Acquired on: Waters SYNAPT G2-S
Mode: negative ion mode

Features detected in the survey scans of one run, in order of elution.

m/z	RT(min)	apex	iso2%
471.163	8.04	6.0e2	-
775.542	8.04	5.4e2	-
767.460	8.04	5.4e2	-
804.488	8.04	5.0e2	-
637.359	8.04	4.8e2	-
766.453	8.04	3.5e2	-
765.345	8.10	7.9e2	-
719.402	8.10	6.5e2	-
114.934	8.10	6.2e2	-
595.321	8.10	6.1e2	-
741.383	8.10	5.8e2	-
686.904	8.10	5.3e2	-
756.555	8.10	5.1e2	-
796.587	8.10	5.0e2	-
700.899	8.10	4.8e2	-
711.413	8.16	8.2e2	-
825.547	8.16	8.1e2	-
829.487	8.16	7.9e2	-
419.258	8.16	7.8e2	-
692.398	8.16	7.8e2	-
786.452	8.16	7.5e2	-
701.894	8.16	6.6e2	-
843.472	8.16	5.6e2	-
635.341	8.16	5.4e2	-
842.466	8.16	5.4e2	-
718.529	8.16	5.0e2	-
708.897	8.24	6.9e2	-
694.899	8.24	5.4e2	-
709.353	8.38	7.8e2	-
696.469	8.44	7.6e2	-
821.532	8.44	7.1e2	-
793.415	8.44	6.2e2	-
749.524	8.52	7.8e2	-
768.442	8.52	6.5e2	-
752.372	8.52	5.9e2	-
779.403	8.52	4.9e2	-
814.552	8.58	7.4e2	-
719.402	8.58	7.4e2	-
806.591	8.58	6.8e2	-
795.535	8.64	6.4e2	-
758.391	8.73	8.4e2	-
345.130	8.73	8.2e2	-
702.362	8.73	7.5e2	-
836.456	8.73	6.8e2	-
792.398	8.73	5.4e2	-
774.414	8.79	6.8e2	-
834.616	8.87	8.3e2	-
733.414	8.87	8.3e2	-
737.386	8.87	7.3e2	-
768.398	8.87	6.4e2	-
825.548	8.87	5.4e2	-
416.319	8.93	5.9e2	-
419.256	8.93	5.8e2	-
746.391	9.01	7.7e2	-
806.445	9.07	7.6e2	-
758.497	9.07	6.5e2	-
756.444	9.13	7.2e2	-
620.397	9.13	4.6e2	-
769.625	9.21	8.3e2	-
827.565	9.21	6.9e2	-
770.422	9.21	6.1e2	-
697.485	9.41	8.4e2	-
778.576	9.41	8.0e2	-
743.488	9.41	7.4e2	-
778.491	9.41	6.6e2	-
741.518	9.49	8.2e2	-
812.473	9.49	8.2e2	-
822.566	9.49	8.0e2	-
846.475	9.49	7.9e2	-
834.571	9.49	7.6e2	-
421.228	9.49	7.5e2	-
491.148	9.49	6.3e2	-
197.028	9.49	5.9e2	-
834.622	9.49	5.7e2	-
295.229	9.49	5.4e2	-
720.476	9.55	7.2e2	-
743.469	9.55	7.0e2	-
841.511	9.55	6.6e2	-
325.275	9.61	6.2e2	-
647.467	9.61	5.5e2	-
806.590	9.69	7.0e2	-
798.492	9.69	5.8e2	-
239.074	9.69	5.3e2	-
311.145	9.69	4.5e2	-
101.933	9.75	8.3e2	-
787.489	9.75	7.7e2	-
764.511	9.75	7.2e2	-
768.488	9.75	6.5e2	-
473.283	9.75	6.4e2	-
311.691	9.75	6.1e2	-
449.314	9.75	5.0e2	-
327.141	9.75	4.5e2	-
775.544	9.75	4.5e2	-
266.151	9.75	4.5e2	-
491.342	9.75	3.4e2	-
187.099	9.75	3.0e2	-
816.505	9.83	8.0e2	-
836.510	9.83	7.5e2	-
518.292	9.83	6.8e2	-
835.568	9.83	6.2e2	-
267.079	9.83	3.8e2	-
634.616	9.89	8.0e2	-
738.477	9.89	4.1e2	-
736.459	9.89	3.6e2	-
291.775	9.89	3.4e2	-
730.468	9.97	7.1e2	-
505.335	9.97	6.0e2	-
797.516	9.97	5.1e2	-
144.923	9.97	4.7e2	-
752.491	9.97	4.3e2	-
291.753	9.97	3.7e2	-
781.494	9.97	3.7e2	-
739.516	9.97	3.7e2	-
291.767	9.97	3.2e2	-
465.304	9.97	2.9e2	-
736.522	9.97	2.1e2	-
345.172	10.02	5.4e2	-
291.846	10.02	4.2e2	-
239.068	10.02	3.0e2	-
837.518	10.02	2.6e2	-
121.029	10.02	2.2e2	-
786.604	10.02	2.1e2	-
433.342	10.02	2.1e2	-
775.530	10.08	6.1e2	-
840.542	10.08	6.0e2	-
251.050	10.08	3.3e2	-
291.741	10.08	2.4e2	-
295.179	10.08	2.0e2	-
816.540	10.16	8.0e2	-
776.491	10.16	7.8e2	-
213.015	10.16	7.0e2	-
291.165	10.16	5.2e2	-
783.492	10.16	4.0e2	-
740.489	10.16	3.6e2	-
759.531	10.16	3.6e2	-
141.923	10.16	3.3e2	-
333.248	10.16	2.7e2	-
187.008	10.16	2.7e2	-
168.990	10.16	2.2e2	-
170.939	10.22	6.5e2	-
781.524	10.22	5.9e2	-
291.815	10.22	5.0e2	-
719.471	10.22	3.9e2	-
126.949	10.22	3.5e2	-
797.531	10.22	3.3e2	-
847.553	10.22	3.2e2	-
758.505	10.30	3.8e2	-
725.511	10.30	3.8e2	-
818.565	10.30	3.7e2	-
338.187	10.30	3.3e2	-
349.243	10.30	2.8e2	-
291.835	10.30	2.7e2	-
839.562	10.30	2.2e2	-
196.024	10.30	2.1e2	-
755.507	10.30	2.1e2	-
779.510	10.35	6.3e2	-
721.486	10.35	5.7e2	-
773.530	10.35	5.3e2	-
178.051	10.35	3.1e2	-
237.036	10.35	3.1e2	-
476.276	10.35	2.9e2	-
742.501	10.35	2.3e2	-
737.520	10.35	2.1e2	-
839.519	10.35	1.8e2	-
311.736	10.35	1.4e2	-
818.539	10.43	4.3e2	-
492.367	10.43	3.5e2	-
835.565	10.43	2.2e2	-
739.470	10.43	1.8e2	-
291.856	10.43	1.6e2	-
828.520	10.49	8.0e2	-
724.497	10.49	3.9e2	-
758.539	10.49	3.7e2	-
250.144	10.49	3.1e2	-
184.015	10.49	2.6e2	-
335.187	10.49	1.5e2	-
796.545	10.55	2.3e2	-
700.503	10.55	2.1e2	-
479.277	10.55	1.9e2	-
813.548	10.55	1.5e2	-
308.198	10.63	6.8e2	-
303.200	10.63	5.0e2	-
435.208	10.63	4.7e2	-
491.147	10.63	3.6e2	-
493.335	10.63	2.9e2	-
738.485	10.63	2.0e2	-
340.209	10.63	1.7e2	-
677.441	10.63	1.5e2	-
341.004	10.68	5.9e2	-
459.183	10.68	5.1e2	-
459.294	10.68	4.4e2	-
822.567	10.76	4.5e2	-
421.757	10.76	2.3e2	-
291.731	10.76	1.9e2	-
421.570	10.76	1.4e2	-
422.183	10.82	7.1e2	-
422.063	10.82	6.5e2	-
827.555	10.82	5.1e2	-
714.507	10.82	4.6e2	-
774.519	10.82	4.6e2	-
421.604	10.82	4.3e2	-
568.966	10.82	3.4e2	-
409.265	10.82	3.1e2	-
793.532	10.82	2.4e2	-
421.732	10.82	2.3e2	-
673.327	10.82	1.3e2	-
422.113	10.90	7.3e2	-
422.098	10.90	5.8e2	-
436.254	10.90	3.8e2	-
421.505	10.90	1.7e2	-
422.020	10.95	6.1e2	-
421.954	10.95	4.5e2	-
421.876	10.95	4.2e2	-
823.569	10.95	3.2e2	-
421.775	10.95	2.1e2	-
421.386	10.95	1.6e2	-
812.567	10.95	1.2e2	-
422.125	11.01	8.1e2	-
422.261	11.01	6.6e2	-
421.909	11.01	5.9e2	-
422.167	11.01	5.7e2	-
422.052	11.01	5.2e2	-
291.092	11.01	4.2e2	-
421.896	11.01	2.4e2	-
421.461	11.01	1.8e2	-
809.519	11.01	1.3e2	-
421.970	11.09	8.0e2	-
422.152	11.09	6.2e2	-
421.767	11.09	5.3e2	-
340.204	11.09	5.2e2	-
422.318	11.09	4.7e2	-
673.481	11.09	4.1e2	-
421.673	11.09	3.5e2	-
475.348	11.09	2.7e2	-
197.992	11.09	2.6e2	-
767.514	11.15	2.9e2	-
841.549	11.15	2.0e2	-
820.549	11.15	1.5e2	-
751.492	11.15	1.4e2	-
817.535	11.15	1.2e2	-
802.502	11.15	1.1e2	-
747.565	11.23	7.0e2	-
687.547	11.28	2.4e2	-
327.232	11.28	1.9e2	-
791.529	11.36	8.1e2	-
791.506	11.36	5.9e2	-
777.544	11.36	2.5e2	-
768.511	11.36	2.5e2	-
737.474	11.36	1.7e2	-
781.529	11.36	1.2e2	-
750.507	11.42	3.9e2	-
769.509	11.42	3.4e2	-
810.540	11.42	2.8e2	-
806.518	11.42	2.3e2	-
836.545	11.42	2.0e2	-
822.559	11.42	2.0e2	-
255.233	11.42	1.5e2	-
772.532	11.47	7.6e2	-
841.582	11.47	4.2e2	-
773.522	11.47	1.6e2	-
685.615	11.47	1.4e2	-
323.189	11.55	4.6e2	-
842.510	11.55	2.1e2	-
433.336	11.55	2.1e2	-
711.633	11.55	1.2e2	-
787.497	11.55	9.7e1	-
349.205	11.61	3.5e2	-
412.252	11.61	3.3e2	-
780.506	11.61	1.1e2	-
311.169	11.69	6.9e2	-
776.522	11.69	6.0e2	-
746.516	11.69	4.5e2	-
433.300	11.69	4.3e2	-
265.148	11.69	3.5e2	-
505.347	11.69	3.2e2	-
391.288	11.69	2.4e2	-
841.501	11.69	1.8e2	-
341.197	11.75	5.1e2	-
756.557	11.75	3.7e2	-
305.823	11.75	2.0e2	-
136.892	11.75	1.7e2	-
251.051	11.75	9.0e1	-
351.185	11.82	4.5e2	-
792.509	11.82	2.3e2	-
846.569	11.82	2.1e2	-
795.512	11.82	1.6e2	-
832.517	11.82	1.5e2	-
817.562	11.88	3.5e2	-
816.517	11.88	2.9e2	-
737.484	11.88	2.2e2	-
435.242	11.88	1.6e2	-
840.451	11.88	1.5e2	-
846.527	11.88	1.4e2	-
455.188	11.94	8.2e2	-
618.961	11.94	4.9e2	-
457.185	11.94	3.1e2	-
821.525	12.02	4.5e2	-
776.530	12.02	2.7e2	-
816.554	12.07	5.6e2	-
766.505	12.07	3.4e2	-
494.288	12.07	3.2e2	-
743.515	12.07	2.2e2	-
818.557	12.07	1.2e2	-
792.489	12.15	2.8e2	-
811.559	12.15	2.8e2	-
725.516	12.15	2.2e2	-
467.314	12.15	2.0e2	-
847.576	12.15	1.8e2	-
838.559	12.15	1.6e2	-
836.577	12.21	2.9e2	-
775.603	12.21	2.0e2	-
750.522	12.21	9.6e1	-
349.206	12.29	3.6e2	-
775.533	12.29	1.8e2	-
283.263	12.29	1.4e2	-
845.670	12.29	1.2e2	-
529.307	12.34	6.7e2	-
395.212	12.34	3.8e2	-
337.183	12.34	1.9e2	-
187.099	12.34	1.2e2	-
746.496	12.40	2.0e2	-
783.522	12.40	1.7e2	-
207.069	12.40	1.2e2	-
682.591	12.48	8.0e2	-
646.616	12.48	7.3e2	-
367.216	12.48	4.5e2	-
835.548	12.48	3.6e2	-
573.335	12.54	4.0e2	-
751.494	12.54	1.7e2	-
438.267	12.54	9.3e1	-
720.466	12.61	2.4e2	-
812.570	12.61	2.0e2	-
776.556	12.67	3.5e2	-
339.804	12.67	3.3e2	-
239.069	12.67	3.2e2	-
339.850	12.67	2.1e2	-
368.235	12.75	5.3e2	-
339.937	12.75	4.0e2	-
804.554	12.75	3.9e2	-
776.565	12.75	3.9e2	-
820.514	12.75	2.7e2	-
836.575	12.75	2.0e2	-
724.518	12.75	2.0e2	-
647.463	12.75	1.9e2	-
379.231	12.75	1.4e2	-
766.593	12.75	1.2e2	-
717.528	12.81	6.6e2	-
759.538	12.81	5.4e2	-
764.551	12.81	3.5e2	-
339.225	12.81	3.5e2	-
819.575	12.81	2.6e2	-
303.234	12.81	2.5e2	-
848.544	12.81	2.3e2	-
337.031	12.81	2.0e2	-
798.541	12.81	1.6e2	-
308.227	12.81	1.6e2	-
119.050	12.81	1.6e2	-
767.490	12.81	1.4e2	-
197.993	12.81	1.3e2	-
138.020	12.81	1.2e2	-
693.459	12.81	9.4e1	-
339.871	12.86	3.7e2	-
493.263	12.86	3.2e2	-
343.200	12.86	2.9e2	-
283.266	12.94	3.1e2	-
391.003	12.94	1.2e2	-
433.300	13.00	2.8e2	-
435.280	13.14	3.4e2	-
303.201	13.21	6.3e2	-
414.269	13.21	6.2e2	-
141.924	13.21	4.5e2	-
128.928	13.21	4.4e2	-
774.596	13.21	4.1e2	-
179.039	13.21	3.0e2	-
297.155	13.21	2.9e2	-
178.051	13.21	2.7e2	-
317.215	13.21	2.4e2	-
351.223	13.27	8.2e2	-
341.005	13.27	7.6e2	-
473.285	13.27	5.8e2	-
677.436	13.27	5.8e2	-
835.622	13.27	5.6e2	-
237.034	13.27	3.6e2	-
819.579	13.27	2.5e2	-
751.537	13.27	2.4e2	-
218.986	13.27	2.4e2	-
349.243	13.33	7.5e2	-
781.560	13.33	7.3e2	-
751.551	13.33	4.4e2	-
728.524	13.33	3.1e2	-
281.248	13.41	6.9e2	-
822.528	13.41	6.7e2	-
778.562	13.41	6.6e2	-
769.621	13.41	6.4e2	-
737.478	13.41	5.4e2	-
480.311	13.47	8.0e2	-
135.971	13.47	7.7e2	-
743.607	13.47	6.6e2	-
798.471	13.47	5.0e2	-
845.677	13.55	7.7e2	-
